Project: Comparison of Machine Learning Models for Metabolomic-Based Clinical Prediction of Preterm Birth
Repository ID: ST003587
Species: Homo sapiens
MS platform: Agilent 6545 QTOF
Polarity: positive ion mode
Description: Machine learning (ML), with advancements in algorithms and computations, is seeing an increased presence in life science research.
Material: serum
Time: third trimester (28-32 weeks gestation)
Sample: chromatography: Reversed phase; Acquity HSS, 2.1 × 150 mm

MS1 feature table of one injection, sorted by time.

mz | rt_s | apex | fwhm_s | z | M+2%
215.089 | 131 | 1.1e3 | 17 | - | -
162.091 | 131 | 7.8e2 | 7 | - | -
168.063 | 132 | 2.4e3 | 5 | - | -
210.112 | 132 | 7.1e2 | 9 | - | -
218.138 | 132 | 4.5e2 | 6 | - | -
227.052 | 132 | 2.2e3 | 7 | - | -
191.078 | 133 | 1.5e3 | 6 | - | -
171.062 | 133 | 3.2e3 | 10 | - | -
267.133 | 134 | 1.4e3 | 6 | - | -
240.083 | 134 | 9.3e2 | 7 | - | -
166.047 | 134 | 6.0e2 | 14 | - | -
101.060 | 134 | 8.4e2 | 5 | - | -
263.020 | 135 | 7.6e2 | 5 | - | -
277.065 | 135 | 2.0e3 | 4 | - | -
212.000 | 135 | 1.0e3 | 6 | - | -
201.007 | 135 | 5.7e2 | 7 | - | -
186.074 | 135 | 5.2e2 | 6 | - | -
107.966 | 135 | 5.1e2 | 73 | - | -
97.991 | 135 | 4.6e2 | 6 | - | -
139.036 | 135 | 3.0e3 | 6 | 1 | -
299.047 | 135 | 2.5e3 | 4 | - | -
271.047 | 135 | 7.8e2 | 4 | - | -
196.027 | 135 | 6.8e2 | 5 | - | -
170.051 | 135 | 5.9e2 | 6 | - | -
124.530 | 135 | 5.4e2 | 5 | - | -
136.028 | 136 | 1.7e3 | 4 | - | -
179.029 | 136 | 5.3e2 | 5 | - | -
98.518 | 136 | 2.4e3 | 6 | - | -
275.109 | 137 | 1.2e3 | 7 | - | -
98.060 | 137 | 5.5e2 | 4 | - | -
204.123 | 137 | 7.7e2 | 6 | - | -
247.128 | 138 | 1.6e3 | 6 | - | -
214.106 | 138 | 4.8e2 | 6 | - | -
100.075 | 139 | 6.5e2 | 7 | - | -
123.092 | 139 | 4.7e2 | 16 | - | -
142.938 | 141 | 5.1e2 | 40 | - | -
334.172 | 141 | 7.3e2 | 10 | - | -
88.509 | 142 | 5.5e2 | 12 | - | -
152.069 | 143 | 1.1e3 | 13 | - | -
245.099 | 143 | 3.2e3 | 9 | - | -
242.100 | 143 | 6.6e2 | 8 | - | -
149.020 | 143 | 2.4e3 | 6 | - | -
127.039 | 143 | 8.1e2 | 6 | - | -
217.098 | 144 | 5.0e2 | 9 | - | -
367.148 | 145 | 5.0e2 | 6 | - | -
305.084 | 145 | 6.7e2 | 7 | - | -
180.063 | 145 | 6.4e2 | 12 | - | -
177.948 | 146 | 4.6e2 | 28 | - | -
211.093 | 147 | 4.6e2 | 5 | - | -
228.969 | 147 | 6.1e2 | 15 | - | -
138.091 | 147 | 2.6e3 | 6 | - | -
130.086 | 148 | 3.0e3 | 10 | - | -
275.109 | 148 | 1.1e3 | 9 | - | -
111.091 | 148 | 1.5e3 | 5 | - | -
141.052 | 148 | 4.7e2 | 4 | - | -
136.075 | 149 | 6.4e2 | 7 | - | -
192.065 | 149 | 4.6e2 | 5 | - | -
209.092 | 149 | 2.4e3 | 6 | - | -
202.143 | 149 | 1.2e3 | 6 | - | -
282.118 | 150 | 7.0e2 | 7 | - | -
104.008 | 150 | 6.9e2 | 122 | - | -
163.034 | 150 | 2.1e3 | 5 | - | -
164.920 | 150 | 6.5e2 | 36 | - | -
181.057 | 150 | 5.8e2 | 8 | - | -
187.094 | 151 | 3.1e3 | 5 | 1 | -
169.047 | 151 | 2.8e3 | 6 | - | -
211.106 | 151 | 5.5e2 | 6 | - | -
215.052 | 151 | 6.9e2 | 8 | - | -
226.104 | 152 | 5.7e2 | 6 | - | -
225.123 | 152 | 6.8e2 | 6 | - | -
118.065 | 153 | 7.6e2 | 6 | - | -
105.044 | 153 | 5.3e2 | 7 | - | -
172.096 | 153 | 1.3e3 | 5 | - | -
105.069 | 153 | 9.6e2 | 6 | - | -
77.038 | 154 | 2.5e3 | 5 | - | -
119.072 | 154 | 7.3e2 | 6 | - | -
148.076 | 154 | 5.2e2 | 5 | - | -
123.034 | 154 | 4.7e2 | 3 | - | -
91.054 | 154 | 2.8e3 | 6 | - | -
93.070 | 154 | 1.4e3 | 6 | - | -
296.079 | 154 | 6.1e2 | 6 | - | -
266.010 | 154 | 5.2e2 | 5 | - | -
210.049 | 154 | 2.4e3 | 6 | - | -
243.083 | 154 | 1.9e3 | 9 | - | -
283.164 | 154 | 1.2e3 | 6 | - | -
102.046 | 154 | 1.1e3 | 5 | - | -
280.091 | 154 | 5.6e2 | 5 | - | -
167.067 | 155 | 2.6e3 | 7 | - | -
250.038 | 155 | 8.6e2 | 5 | - | -
279.131 | 155 | 5.6e2 | 6 | - | -
191.079 | 155 | 6.9e2 | 6 | - | -
328.138 | 155 | 1.4e3 | 18 | - | -
98.059 | 156 | 5.2e2 | 4 | - | -
132.052 | 156 | 4.7e2 | 6 | - | -
175.107 | 156 | 1.2e3 | 6 | - | -
273.093 | 156 | 5.1e2 | 6 | - | -
306.149 | 157 | 1.3e3 | 17 | - | -
310.127 | 157 | 5.7e2 | 19 | - | -
118.046 | 158 | 1.3e3 | 5 | - | -
87.080 | 158 | 1.1e3 | 5 | - | -
92.536 | 158 | 1.6e3 | 5 | - | -
228.089 | 158 | 9.7e2 | 26 | - | -
185.078 | 158 | 2.2e3 | 10 | - | -
222.127 | 159 | 1.3e3 | 6 | - | -
211.057 | 160 | 7.9e2 | 11 | - | -
215.125 | 160 | 5.4e2 | 6 | - | -
221.127 | 160 | 6.3e2 | 5 | - | -
159.065 | 160 | 4.8e2 | 5 | - | -
90.028 | 161 | 6.6e2 | 5 | - | -
184.028 | 161 | 7.5e2 | 5 | - | -
261.059 | 161 | 8.0e2 | 6 | - | -
173.080 | 162 | 1.9e3 | 6 | - | -
203.052 | 162 | 1.4e3 | 6 | - | -
239.077 | 162 | 5.4e2 | 6 | - | -
158.118 | 162 | 2.6e3 | 5 | - | -
240.101 | 162 | 7.5e2 | 8 | - | -
204.123 | 163 | 1.3e3 | 4 | - | -
90.091 | 163 | 2.1e3 | 8 | - | -
285.177 | 163 | 1.4e3 | 4 | - | -
216.054 | 163 | 4.6e2 | 5 | - | -
114.091 | 164 | 1.1e3 | 6 | - | -
106.041 | 164 | 4.5e2 | 6 | - | -
125.071 | 164 | 3.2e3 | 4 | - | -
133.105 | 165 | 1.1e3 | 8 | - | -
326.242 | 165 | 8.3e2 | 6 | - | -
215.088 | 166 | 1.7e3 | 7 | - | -
180.101 | 166 | 7.6e2 | 5 | - | -
231.083 | 166 | 7.0e2 | 8 | - | -
186.074 | 166 | 6.6e2 | 5 | - | -
181.094 | 167 | 9.0e2 | 15 | - | -
187.094 | 167 | 1.2e3 | 5 | - | -
125.060 | 168 | 1.4e3 | 4 | - | -
146.041 | 168 | 9.4e2 | 5 | - | -
120.531 | 168 | 1.3e3 | 5 | - | -
217.104 | 168 | 4.8e2 | 9 | - | -
245.032 | 168 | 4.6e2 | 4 | - | -
100.017 | 168 | 6.2e2 | 4 | - | -
139.006 | 169 | 5.4e2 | 4 | - | -
97.065 | 169 | 4.7e2 | 5 | - | -
295.127 | 169 | 1.6e3 | 5 | - | -
334.172 | 170 | 1.8e3 | 5 | - | -
261.120 | 170 | 1.5e3 | 13 | - | -
224.127 | 170 | 8.5e2 | 7 | - | -
168.063 | 170 | 3.2e3 | 5 | - | -
164.068 | 170 | 1.3e3 | 5 | - | -
307.161 | 170 | 9.5e2 | 5 | - | -
321.141 | 171 | 3.0e3 | 5 | 1 | -
185.042 | 171 | 8.6e2 | 4 | - | -
299.159 | 171 | 1.2e3 | 4 | - | -
320.157 | 171 | 2.6e3 | 5 | - | -
216.123 | 171 | 6.9e2 | 4 | - | -
239.088 | 171 | 5.7e2 | 6 | - | -
240.084 | 171 | 5.4e2 | 5 | - | -
218.174 | 172 | 9.1e2 | 4 | - | -
167.013 | 172 | 5.9e2 | 26 | - | -
147.052 | 172 | 3.0e3 | 5 | - | -
123.092 | 172 | 9.5e2 | 16 | - | -
221.089 | 172 | 5.0e2 | 6 | - | -
182.078 | 173 | 1.3e3 | 5 | - | -
224.090 | 173 | 7.1e2 | 7 | - | -
131.069 | 174 | 4.7e2 | 4 | - | -
171.062 | 174 | 2.3e3 | 4 | - | -
208.093 | 174 | 6.6e2 | 5 | - | -
152.107 | 174 | 6.5e2 | 4 | - | -
197.078 | 174 | 2.0e3 | 4 | - | -
201.073 | 174 | 1.4e3 | 5 | - | -
130.065 | 174 | 1.2e3 | 9 | - | -
319.139 | 174 | 9.4e2 | 3 | - | -
228.084 | 175 | 7.3e2 | 4 | - | -
96.960 | 175 | 5.1e2 | 192 | - | -
342.155 | 175 | 4.6e2 | 3 | - | -
155.068 | 175 | 4.8e2 | 12 | - | -
200.071 | 176 | 7.4e2 | 4 | - | -
289.124 | 176 | 5.0e2 | 14 | - | -
247.105 | 176 | 4.5e2 | 7 | - | -
302.146 | 176 | 1.4e3 | 4 | - | -
243.083 | 177 | 1.5e3 | 7 | - | -
211.057 | 177 | 6.0e2 | 5 | - | -
107.966 | 177 | 5.2e2 | 52 | - | -
184.169 | 177 | 8.5e2 | 4 | - | -
122.096 | 177 | 5.0e2 | 32 | - | -
209.078 | 177 | 4.8e2 | 5 | - | -
240.140 | 178 | 4.9e2 | 9 | - | -
117.540 | 178 | 4.8e2 | 3 | - | -
164.068 | 178 | 1.9e3 | 4 | - | -
158.002 | 178 | 1.3e3 | 134 | - | -
296.064 | 178 | 6.0e2 | 5 | - | -
233.076 | 178 | 5.9e2 | 4 | - | -
107.541 | 178 | 4.7e2 | 5 | - | -
219.053 | 179 | 1.3e3 | 3 | - | -
220.114 | 179 | 5.4e2 | 4 | - | -
138.053 | 180 | 2.4e3 | 4 | - | -
181.047 | 180 | 2.0e3 | 5 | - | -
255.083 | 180 | 9.3e2 | 8 | - | -
273.093 | 180 | 6.3e2 | 7 | - | -
125.107 | 180 | 4.9e2 | 4 | - | -
180.063 | 180 | 1.3e3 | 9 | - | -
116.070 | 180 | 1.1e3 | 5 | - | -
212.128 | 180 | 6.2e2 | 3 | - | -
228.120 | 181 | 7.0e2 | 4 | - | -
